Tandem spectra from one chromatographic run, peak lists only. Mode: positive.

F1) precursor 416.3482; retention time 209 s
masses: [91.0524, 95.0508, 111.0429, 121.1021, 123.0076, 133.0660, 144.0917, 155.0335, 163.0816, 165.0897, 183.1146, 191.0672, 199.1491, 202.0691, 205.1186, 207.1438, 224.0946, 225.0719, 226.1170, 227.1556, 229.1104, 233.0722, 244.1088, 245.1473, 247.0780, 248.1103, 263.0940, 285.1282, 326.1679, 328.1457, 358.2855, 366.2241, 377.2390, 398.3407, 401.2071, 416.3492]
heights: [6, 7, 7, 7, 6, 6, 8, 7, 7, 14, 6, 21, 6, 7, 6, 6, 7, 7, 7, 6, 6, 7, 7, 6, 6, 6, 7, 6, 6, 6, 7, 6, 6, 7, 7, 100]

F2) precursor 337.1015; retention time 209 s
masses: [124.0151, 125.0979, 130.0605, 145.0240, 150.0637, 171.0757, 177.0427, 193.1212, 195.1044, 195.1350, 199.1406, 201.1066, 203.0736, 214.0870, 223.1730, 224.1552, 226.9968, 233.1173, 235.0314, 235.1289, 239.1241, 241.1575, 247.0780, 247.1280, 250.0988, 257.0811, 257.1602, 266.0965, 267.0703, 275.0799, 275.1393, 282.1415, 295.1414, 334.1659, 335.1844, 337.1040]
heights: [3, 2, 3, 2, 2, 3, 3, 2, 3, 3, 3, 3, 3, 2, 2, 2, 3, 2, 2, 2, 3, 2, 3, 3, 3, 2, 2, 2, 2, 2, 3, 3, 2, 3, 10, 100]

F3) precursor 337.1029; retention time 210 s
masses: [105.0687, 109.1030, 111.1141, 115.0740, 117.0681, 120.0794, 121.0661, 123.1201, 129.0692, 137.0561, 145.0953, 153.0546, 155.1103, 169.1180, 183.0823, 192.0975, 208.1031, 209.1530, 211.0723, 215.0217, 215.0742, 215.1110, 221.0574, 221.0840, 225.1673, 234.1209, 245.1131, 269.1896, 282.1482, 291.8377, 301.2110, 319.1595, 321.0926, 335.1447, 335.1822, 337.1032]
heights: [2, 2, 2, 2, 3, 2, 3, 2, 2, 2, 3, 2, 3, 2, 2, 2, 2, 2, 3, 2, 3, 3, 2, 2, 2, 3, 2, 2, 2, 3, 2, 3, 2, 8, 23, 100]

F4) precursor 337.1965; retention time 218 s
masses: [103.0569, 111.0806, 125.0957, 159.0873, 175.0379, 177.0400, 181.0757, 193.0797, 196.9890, 197.0504, 205.1186, 207.1510, 209.0352, 213.0643, 215.0655, 221.1284, 239.1303, 241.0556, 241.1606, 243.1003, 259.1343, 275.1953, 278.1584, 290.1352, 292.1604, 300.1408, 305.1018, 318.1640, 331.1272, 335.1819, 337.1983]
heights: [9, 9, 8, 8, 8, 8, 7, 8, 7, 7, 7, 7, 8, 7, 7, 7, 9, 7, 7, 8, 8, 9, 7, 7, 8, 8, 8, 7, 8, 38, 100]

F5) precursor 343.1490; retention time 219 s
masses: [105.0324, 106.0370, 112.9723, 121.0662, 125.0943, 129.0219, 135.1149, 137.1353, 141.0934, 143.1050, 147.1217, 149.0993, 151.1108, 159.0798, 162.8684, 163.0748, 164.0783, 167.0715, 169.1207, 181.0498, 183.0998, 187.1126, 196.0331, 209.1531, 213.1099, 221.0723, 235.1717, 241.1201, 261.1449, 263.1632, 287.1644, 291.1882, 293.1673, 309.1668, 311.2216, 323.2161]
heights: [49, 6, 4, 7, 7, 4, 7, 4, 4, 4, 4, 4, 5, 6, 5, 100, 17, 4, 4, 12, 5, 5, 4, 5, 5, 5, 4, 4, 4, 4, 5, 5, 6, 10, 7, 8]

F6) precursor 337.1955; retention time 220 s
masses: [111.9771, 119.0837, 127.0736, 131.0737, 133.1027, 138.1008, 151.1519, 161.1325, 174.0714, 185.1164, 205.1216, 208.1193, 223.0869, 224.9914, 229.0865, 233.0909, 235.1321, 243.1407, 250.1124, 253.1526, 255.0731, 257.1603, 263.2052, 268.1046, 273.0493, 275.1690, 277.0554, 281.1673, 283.1945, 285.1484, 303.1940, 305.1714, 319.1934, 321.3103, 335.1866, 337.1991]
heights: [6, 5, 6, 6, 6, 6, 7, 6, 5, 6, 5, 5, 5, 5, 8, 6, 6, 5, 6, 5, 5, 5, 5, 5, 6, 5, 5, 6, 5, 6, 10, 6, 7, 6, 14, 100]

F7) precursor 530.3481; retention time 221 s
masses: [127.0759, 137.0980, 143.0998, 147.0445, 147.1008, 147.1217, 160.1221, 163.0715, 175.1037, 198.0312, 207.0633, 217.0929, 230.0715, 239.0996, 245.1225, 271.1635, 277.1414, 291.0164, 297.0265, 309.1959, 317.1365, 328.1062, 337.1922, 370.1650, 377.0551, 382.2227, 386.2600, 409.1103, 440.1092, 463.1252, 486.2542, 495.2963, 507.1581, 511.3035, 527.3203, 530.3527]
heights: [9, 10, 9, 10, 11, 9, 12, 10, 9, 9, 9, 17, 9, 9, 11, 9, 10, 11, 10, 9, 9, 9, 12, 10, 11, 10, 18, 10, 10, 9, 12, 12, 11, 9, 11, 100]

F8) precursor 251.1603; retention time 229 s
masses: [91.0543, 109.0282, 115.0718, 116.0763, 121.0245, 121.1010, 125.0956, 127.1094, 130.1329, 145.9639, 151.1078, 155.9706, 157.1073, 158.1032, 159.1197, 165.0601, 169.0869, 172.1147, 174.0921, 175.0641, 175.1115, 179.0986, 188.0790, 189.0591, 191.1024, 192.1415, 193.0906, 205.0815, 226.1467, 229.1103, 233.0603, 233.1537, 234.1555, 249.1118, 249.1450, 251.1603]
heights: [9, 6, 6, 6, 7, 8, 7, 8, 8, 8, 7, 8, 8, 8, 7, 6, 7, 6, 6, 8, 7, 7, 6, 6, 7, 8, 7, 7, 7, 8, 6, 8, 6, 7, 16, 100]

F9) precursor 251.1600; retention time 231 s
masses: [99.0421, 107.0466, 109.0636, 111.0785, 125.0979, 128.0661, 133.0981, 135.0409, 135.0825, 137.0910, 150.1002, 150.1270, 163.0765, 164.0732, 165.0883, 179.9991, 191.1343, 192.1829, 195.0822, 197.0029, 215.0201, 219.1049, 221.0574, 226.0572, 231.0465, 231.1045, 233.1109, 233.1468, 235.1289, 241.0494, 249.1432, 251.1607]
heights: [5, 3, 3, 3, 3, 3, 3, 3, 3, 4, 3, 4, 3, 4, 4, 3, 4, 3, 3, 3, 3, 3, 3, 3, 3, 3, 4, 4, 3, 3, 16, 100]

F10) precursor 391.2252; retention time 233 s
masses: [115.0548, 119.0815, 125.0942, 134.0700, 139.0767, 155.0063, 155.1064, 157.0860, 171.0977, 177.0470, 178.0599, 189.0784, 194.1226, 195.1211, 203.1126, 205.1243, 208.1049, 213.1102, 217.0790, 217.1435, 227.1283, 231.1199, 234.1118, 237.1054, 245.1352, 259.1727, 270.1429, 303.0978, 322.1267, 355.2109, 363.2473, 373.2219, 374.2214, 375.1660, 375.2248, 389.2548]
heights: [6, 6, 11, 6, 6, 6, 9, 15, 6, 6, 6, 6, 6, 6, 7, 6, 6, 24, 6, 22, 10, 18, 6, 7, 22, 7, 6, 6, 6, 34, 6, 100, 38, 6, 11, 6]

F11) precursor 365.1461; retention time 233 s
masses: [108.0527, 109.0629, 142.0774, 159.0647, 161.0672, 161.0946, 163.0764, 177.0691, 189.1276, 191.0766, 193.0189, 215.1158, 218.0526, 223.0838, 225.1613, 249.1134, 257.0869, 285.2154, 286.2808, 287.1637, 287.1931, 288.2081, 291.1723, 295.0799, 300.1319, 307.1662, 315.1568, 329.2125, 333.2070, 336.1130, 347.1625, 347.2255, 348.0855, 349.2401, 363.1789, 363.2107]
heights: [10, 15, 13, 9, 14, 10, 11, 13, 11, 11, 11, 11, 17, 11, 9, 14, 11, 11, 10, 10, 13, 12, 10, 10, 10, 10, 10, 9, 11, 12, 10, 10, 10, 14, 24, 100]

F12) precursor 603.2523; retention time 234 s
masses: [107.0486, 109.0656, 119.0532, 147.1191, 168.1008, 261.1081, 262.1145, 331.2102, 337.1999, 341.0918, 365.1362, 365.1973, 365.2377, 366.1399, 367.2100, 457.9410, 464.1522, 571.3470]
heights: [3, 3, 4, 3, 3, 23, 6, 4, 3, 3, 100, 4, 4, 28, 6, 3, 3, 3]

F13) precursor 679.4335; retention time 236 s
masses: [109.0665, 123.0794, 129.0710, 133.0614, 143.0665, 269.1064, 293.2096, 336.1868, 337.1040, 337.1833, 338.1055, 349.1916, 351.2134, 352.2161, 365.1350, 366.1378]
heights: [3, 3, 5, 3, 3, 3, 3, 3, 15, 3, 4, 4, 100, 15, 28, 10]

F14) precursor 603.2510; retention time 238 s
masses: [261.1090, 262.1109, 365.1348, 365.1943, 366.1366]
heights: [20, 7, 100, 4, 20]

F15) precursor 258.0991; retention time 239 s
masses: [105.0333, 106.0366, 163.0748, 164.0788, 239.1277, 240.1297, 258.1004]
heights: [48, 5, 100, 15, 42, 10, 30]

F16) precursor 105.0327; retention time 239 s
masses: [105.0328, 105.0708]
heights: [100, 11]

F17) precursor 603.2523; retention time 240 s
masses: [261.1081, 365.1356, 366.1377, 367.1439, 367.2058, 433.1767, 601.2679]
heights: [28, 100, 22, 6, 3, 4, 4]

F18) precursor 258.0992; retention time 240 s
masses: [105.0330, 106.0367, 163.0745, 164.0762, 239.1276, 240.1316, 258.1007]
heights: [47, 4, 100, 11, 26, 7, 11]

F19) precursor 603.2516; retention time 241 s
masses: [239.0659, 251.1574, 261.1096, 262.1120, 365.1352, 366.1382, 367.1385, 403.2086, 449.2699, 601.2524]
heights: [3, 3, 22, 5, 100, 33, 5, 3, 4, 10]

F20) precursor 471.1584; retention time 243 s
masses: [105.0728, 125.0957, 133.1003, 137.0607, 143.1101, 151.0394, 167.1048, 188.1146, 217.1258, 225.0943, 230.2161, 233.0790, 236.0822, 261.1085, 262.1123, 277.1346, 281.1505, 285.0978, 295.1482, 302.2123, 318.0894, 325.0987, 333.1536, 337.2073, 351.1784, 354.1578, 375.2157, 403.2441, 412.7291, 417.2165, 420.1943, 439.2325, 451.3178, 468.2905, 469.2461, 471.1604]
heights: [5, 5, 5, 4, 8, 4, 6, 5, 5, 5, 5, 12, 6, 46, 7, 6, 5, 5, 7, 5, 6, 6, 5, 6, 6, 5, 6, 5, 5, 5, 5, 5, 8, 7, 5, 100]

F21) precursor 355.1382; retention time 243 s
masses: [113.0441, 115.0803, 121.0617, 125.0601, 141.0201, 145.0163, 153.0570, 155.0682, 160.0692, 160.9886, 163.0287, 167.1078, 172.0600, 181.0578, 185.0162, 192.0479, 192.0672, 211.0676, 212.0352, 214.0578, 214.0839, 217.1024, 225.0539, 229.0712, 236.0790, 237.0850, 250.1279, 258.1051, 261.1332, 261.1961, 273.0645, 274.0684, 279.1207, 321.1987, 339.2229, 355.1400]
heights: [5, 5, 4, 4, 4, 14, 5, 14, 5, 5, 5, 5, 5, 9, 5, 5, 5, 6, 5, 5, 9, 4, 5, 6, 100, 9, 5, 8, 5, 5, 12, 5, 4, 10, 8, 10]

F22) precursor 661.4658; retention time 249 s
masses: [91.0524, 107.0862, 109.1008, 121.0639, 121.1001, 125.0939, 131.0835, 133.1015, 135.1175, 143.1054, 145.1025, 149.1320, 155.1053, 159.1151, 163.1069, 173.1163, 174.1211, 189.1150, 193.1211, 195.1376, 196.1443, 213.1480, 214.1513, 231.2134, 273.1641, 277.2161, 278.2189, 295.2259, 296.2283, 313.2357, 314.2415, 333.2126, 345.2213, 353.2241, 417.3350, 435.3513]
heights: [7, 6, 41, 5, 5, 13, 8, 6, 6, 5, 6, 8, 47, 9, 5, 97, 9, 6, 6, 19, 7, 69, 10, 5, 6, 38, 16, 100, 18, 24, 6, 6, 9, 7, 8, 6]

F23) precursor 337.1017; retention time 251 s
masses: [105.0341, 105.0708, 127.1142, 136.1197, 146.0697, 148.0878, 157.0999, 158.0758, 166.0963, 167.9875, 169.1051, 177.1273, 197.0811, 218.0849, 223.1313, 228.0914, 229.1422, 239.1272, 259.1644, 261.1497, 264.1962, 265.0856, 268.1012, 275.1224, 277.0751, 294.2336, 296.1225, 301.1040, 303.1520, 317.2143, 319.2287, 323.1730, 333.1599, 335.1794, 335.2179, 337.1036]
heights: [3, 2, 3, 3, 3, 3, 3, 3, 3, 3, 3, 3, 3, 2, 3, 3, 3, 2, 3, 2, 2, 3, 2, 2, 3, 2, 3, 4, 3, 3, 3, 3, 3, 4, 23, 100]

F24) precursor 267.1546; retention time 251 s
masses: [91.0562, 108.0548, 108.0775, 123.0397, 123.1134, 139.1110, 143.1006, 144.1084, 146.9938, 147.1168, 149.0649, 149.1323, 154.1658, 155.1053, 163.1094, 167.1048, 175.1484, 176.0599, 191.1101, 195.0738, 205.1527, 207.0965, 207.1354, 208.1335, 213.1309, 215.0946, 219.0945, 228.0824, 249.1494, 251.0217, 251.1622, 251.1950, 252.2327, 260.1337, 265.1387, 267.1561]
heights: [2, 3, 2, 3, 3, 3, 4, 4, 3, 3, 2, 4, 3, 2, 2, 3, 3, 3, 3, 3, 3, 3, 3, 3, 3, 3, 3, 3, 11, 3, 4, 3, 3, 3, 7, 100]

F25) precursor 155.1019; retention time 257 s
masses: [86.9749, 91.0581, 95.0492, 95.0852, 96.0906, 97.0636, 99.0441, 109.1009, 110.1037, 113.0578, 115.0335, 119.0837, 126.9728, 134.9740, 137.0952, 138.1125, 153.0897]
heights: [10, 6, 10, 9, 7, 8, 14, 100, 25, 7, 7, 7, 7, 8, 38, 8, 7]

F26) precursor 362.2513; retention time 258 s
masses: [82.0300, 105.0329, 106.0360, 107.0479, 120.0903, 123.0473, 129.0738, 139.0064, 151.0810, 163.0750, 164.0794, 167.0663, 168.0700, 169.0844, 170.0890, 183.0954, 189.1147, 207.0995, 207.1380, 211.1301, 213.0468, 221.1136, 245.1909, 249.1856, 273.1937, 284.0985, 287.0954, 290.1589, 309.1888, 315.1992, 325.1598, 326.2577, 335.1879, 341.0884, 345.2361, 347.2108]
heights: [4, 34, 7, 7, 4, 3, 3, 3, 5, 100, 14, 4, 4, 4, 4, 4, 4, 4, 4, 4, 4, 4, 4, 4, 4, 4, 3, 4, 4, 4, 4, 3, 3, 4, 3, 4]

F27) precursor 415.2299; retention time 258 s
masses: [107.0506, 107.0861, 125.0939, 153.0924, 171.1002, 172.1051, 173.0759, 175.1162, 179.1048, 181.0462, 189.1101, 190.1162, 195.1016, 205.1214, 209.1155, 221.1578, 227.1270, 228.1310, 232.1295, 237.0931, 249.0945, 253.1524, 257.0677, 261.1099, 295.1508, 324.6507, 326.2575, 343.2065, 379.2411, 381.2245, 395.2414, 397.2226, 398.2258, 399.2251, 413.2543, 415.2318]
heights: [1, 4, 9, 2, 17, 2, 1, 2, 1, 1, 10, 2, 1, 1, 3, 1, 40, 4, 1, 2, 1, 2, 1, 5, 2, 1, 1, 1, 2, 2, 2, 16, 3, 2, 2, 100]

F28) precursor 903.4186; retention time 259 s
masses: [107.0877, 121.0617, 123.0838, 129.1031, 131.0835, 143.0823, 147.1192, 194.1225, 226.0033, 227.0603, 237.1605, 245.0696, 245.1488, 246.0728, 249.1573, 263.0807, 283.0851, 289.1775, 301.0930, 319.1060, 323.2051, 368.2127, 415.1722, 455.2225, 467.2220, 471.1257, 471.1908, 472.1901, 484.2787, 557.8382, 560.1932, 560.3344, 604.1400, 613.8641, 815.4452, 903.4289]
heights: [11, 9, 11, 9, 14, 12, 12, 10, 9, 30, 10, 51, 12, 15, 10, 14, 16, 10, 37, 20, 10, 10, 11, 11, 12, 11, 100, 30, 10, 10, 11, 10, 10, 10, 10, 15]

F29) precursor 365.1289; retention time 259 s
masses: [97.9627, 105.0350, 107.0486, 125.0578, 126.1012, 139.0791, 144.0869, 155.0706, 155.1053, 162.0397, 165.0908, 167.0765, 175.1168, 187.1206, 191.0380, 193.1515, 195.1793, 205.0939, 209.1098, 220.1832, 235.0618, 237.1084, 249.1447, 251.0658, 263.1937, 268.2021, 273.1969, 279.1538, 289.1474, 306.1061, 315.1249, 349.1805, 349.2399, 351.2195, 363.1730, 363.2548]
heights: [18, 18, 18, 18, 18, 15, 16, 18, 15, 15, 18, 16, 18, 19, 18, 24, 16, 18, 16, 18, 16, 16, 18, 18, 18, 17, 18, 19, 16, 23, 17, 16, 16, 16, 100, 18]

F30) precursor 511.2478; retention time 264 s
masses: [109.1176, 127.1140, 129.0693, 131.0854, 141.0721, 141.0934, 174.0582, 178.1024, 193.1212, 197.1342, 201.1292, 209.1502, 211.0696, 211.1324, 212.0614, 247.0843, 247.1819, 288.2048, 295.2337, 303.1533, 325.1096, 333.1665, 342.2166, 350.2236, 351.2123, 353.2232, 369.1893, 387.2020, 415.2535, 443.3152, 493.3056, 508.2724, 509.2037, 509.2696, 509.3093, 511.2525]
heights: [4, 5, 5, 4, 5, 5, 5, 4, 7, 5, 4, 4, 4, 10, 5, 4, 4, 5, 6, 5, 5, 6, 5, 6, 7, 6, 5, 8, 5, 5, 5, 7, 5, 7, 11, 100]

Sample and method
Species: Homo sapiens
Acquired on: maXis
Preparation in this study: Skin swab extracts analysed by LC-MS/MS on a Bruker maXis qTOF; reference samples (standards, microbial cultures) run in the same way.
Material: skin swab
Project: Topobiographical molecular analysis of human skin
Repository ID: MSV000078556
